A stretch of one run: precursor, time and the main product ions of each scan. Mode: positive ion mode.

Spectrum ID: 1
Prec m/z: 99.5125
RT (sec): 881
M/Z	I %
97.0098	100
88.0039	60
98.0080	21
89.0000	17
83.9971	14
78.9987	10
87.0041	10
90.9987	6
88.9338	5
92.9883	5
89.9361	4
96.0107	4
79.9944	4
76.9307	3
END

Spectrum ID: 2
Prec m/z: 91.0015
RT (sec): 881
M/Z	I %
88.0045	100
78.9987	42
89.0026	31
87.0048	18
91.0023	9
75.0142	5
84.9938	5
76.0156	4
89.1237	4
80.0053	4
79.0203	3
END

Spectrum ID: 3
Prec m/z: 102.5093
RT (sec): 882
M/Z	I %
88.0235	100
91.0008	49
79.0175	42
81.9954	16
97.0276	15
101.0032	11
100.0053	10
91.9983	7
92.0440	7
88.0541	6
75.0127	6
94.0137	5
77.0137	5
80.9958	3
84.9600	3
100.0347	3
92.9424	2
END

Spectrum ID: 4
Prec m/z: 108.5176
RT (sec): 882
M/Z	I %
87.0043	100
77.9990	77
96.0082	16
97.0128	10
82.9973	10
89.0052	9
80.9299	8
98.9417	6
END

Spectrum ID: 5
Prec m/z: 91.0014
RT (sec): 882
M/Z	I %
88.0036	100
89.0021	52
78.9991	38
84.9949	15
85.0208	11
79.0147	10
79.9979	10
83.9968	6
74.9296	5
END

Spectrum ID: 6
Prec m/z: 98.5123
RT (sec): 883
M/Z	I %
87.0040	100
96.0101	87
97.0062	22
77.9980	19
88.0029	19
86.0065	18
78.9985	13
79.9975	12
87.0688	9
END

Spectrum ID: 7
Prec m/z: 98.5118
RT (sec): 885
M/Z	I %
87.0042	100
96.0097	31
77.9982	18
97.0091	13
82.9968	10
88.0037	10
90.9440	7
86.0054	6
88.9507	4
90.9871	4
78.9987	4
95.9883	4
89.9622	3
89.0004	3
END

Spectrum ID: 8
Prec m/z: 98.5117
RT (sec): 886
M/Z	I %
87.0035	100
96.0086	39
77.9977	19
88.0048	13
97.0085	10
95.0106	6
79.0148	6
88.0231	6
86.0082	5
87.0799	4
81.9377	3
90.9433	3
END

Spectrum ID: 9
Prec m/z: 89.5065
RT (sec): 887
M/Z	I %
87.0034	100
77.9983	25
82.9964	7
88.0035	4
78.9985	2
86.0046	2
79.0159	1
86.9572	1
87.0250	1
END

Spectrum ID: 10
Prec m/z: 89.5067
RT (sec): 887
M/Z	I %
87.0040	100
77.9983	12
82.9962	6
86.0074	5
88.0045	4
79.0004	2
END

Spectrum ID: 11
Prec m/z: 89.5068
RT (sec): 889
M/Z	I %
87.0041	100
77.9986	21
86.0066	5
88.0027	4
82.9960	3
77.0146	2
77.0002	1
86.9705	1
END

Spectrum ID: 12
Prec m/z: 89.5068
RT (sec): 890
M/Z	I %
87.0038	100
77.9990	30
86.0059	5
82.9954	4
77.0029	3
78.9951	2
87.0469	1
END

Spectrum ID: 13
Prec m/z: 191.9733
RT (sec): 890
M/Z	I %
149.9532	100
151.9472	36
123.9657	28
105.9612	20
133.9597	20
168.9583	20
132.9663	19
167.9648	16
160.0233	14
169.9546	13
79.0590	12
146.9898	12
156.9822	10
160.9037	10
169.9302	10
144.9754	9
170.9855	9
84.9586	9
105.9445	8
150.9229	8
107.9601	8
150.9498	8
END

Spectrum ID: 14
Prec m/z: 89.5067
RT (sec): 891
M/Z	I %
87.0036	100
77.9987	32
82.9962	9
86.0079	3
79.0187	1
76.9996	1
78.9983	1
END

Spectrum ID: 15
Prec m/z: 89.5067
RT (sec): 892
M/Z	I %
87.0039	100
77.9985	19
86.0050	7
82.9963	3
88.0020	1
END

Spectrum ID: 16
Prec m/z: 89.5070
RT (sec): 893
M/Z	I %
87.0042	100
77.9991	20
82.9970	5
86.0057	5
END

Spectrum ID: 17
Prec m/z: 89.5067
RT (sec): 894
M/Z	I %
87.0039	100
77.9989	28
82.9964	6
86.0070	3
88.0039	2
78.9999	1
END

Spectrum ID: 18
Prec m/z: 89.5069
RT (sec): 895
M/Z	I %
87.0040	100
77.9985	17
86.0064	6
82.9979	3
88.0049	2
87.1049	2
END

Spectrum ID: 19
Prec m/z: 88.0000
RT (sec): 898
M/Z	I %
77.9995	100
82.9968	44
88.0035	12
78.9997	6
77.0013	5
86.0087	5
81.9989	4
83.9999	4
79.9945	4
81.9390	3
END

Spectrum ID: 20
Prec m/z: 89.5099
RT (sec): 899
M/Z	I %
87.0037	100
78.0001	33
88.0067	11
82.9980	10
81.9396	5
86.0054	4
END

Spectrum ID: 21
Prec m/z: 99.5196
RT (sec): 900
M/Z	I %
87.0044	100
77.9991	32
96.0086	23
82.9959	19
88.0024	17
81.9389	14
97.9949	14
79.0026	11
98.0185	11
79.9981	9
86.0059	9
97.0112	9
77.0021	7
90.9474	7
89.0015	5
END

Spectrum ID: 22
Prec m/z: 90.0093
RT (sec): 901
M/Z	I %
87.0067	100
78.0007	22
82.9968	8
77.0064	6
END

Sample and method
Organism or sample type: Citrus sinensis
Instrument: maXis 4G
Study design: Leaf metabolomics of Valencia orange and Citron plants in relation to huanglongbing (HLB, citrus greening) infection. Healthy, symptomatic and asymptomatic infected leaves are compared in ethanol extracts.
Run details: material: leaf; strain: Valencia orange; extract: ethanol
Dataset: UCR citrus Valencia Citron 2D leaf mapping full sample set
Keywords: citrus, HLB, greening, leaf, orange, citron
